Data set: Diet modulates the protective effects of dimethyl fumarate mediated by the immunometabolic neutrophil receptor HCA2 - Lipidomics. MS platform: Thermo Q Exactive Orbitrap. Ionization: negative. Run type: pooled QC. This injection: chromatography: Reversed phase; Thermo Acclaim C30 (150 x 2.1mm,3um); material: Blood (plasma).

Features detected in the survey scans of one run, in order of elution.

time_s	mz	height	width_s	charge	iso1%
74	1753.875	1.6e5	9	-	-
74	770.716	1.4e5	9	-	-
74	1697.927	1.4e5	11	-	-
76	498.765	4.9e5	7	-	-
76	556.723	4.3e5	7	-	-
76	488.736	4.1e5	7	-	-
76	1343.716	4.1e5	11	1	72
76	1563.845	3.9e5	11	1	74
76	550.779	3.8e5	7	-	-
76	576.782	3.5e5	7	-	-
76	540.750	3.5e5	7	-	-
76	506.797	3.5e5	7	-	-
76	490.734	3.4e5	7	-	-
76	1299.690	3.4e5	11	1	54
76	546.695	3.3e5	7	-	-
76	472.763	3.2e5	7	-	-
76	644.770	3.2e5	7	-	-
76	566.752	3.1e5	7	-	-
76	538.664	3.0e5	7	-	-
76	604.654	3.0e5	7	-	-
76	496.768	3.0e5	7	-	-
76	520.692	3.0e5	7	-	-
76	624.711	3.0e5	7	-	-
76	464.730	2.7e5	7	-	-
76	486.739	2.7e5	7	-	-
76	626.709	2.5e5	7	-	-
76	1695.923	2.3e5	11	-	-
76	590.759	2.3e5	7	-	-
76	554.727	2.3e5	7	-	-
76	548.693	2.2e5	7	-	-
76	582.727	1.9e5	7	-	-
76	1533.750	1.8e5	9	1	92
76	1499.751	1.6e5	7	-	-
76	536.666	1.6e5	7	-	-
76	364.023	1.6e5	10	-	-
76	1167.612	1.5e5	10	-	-
76	650.715	1.5e5	7	-	-
76	359.119	1.5e5	9	-	-
76	460.737	1.4e5	7	-	-
78	478.708	3.1e5	7	-	-
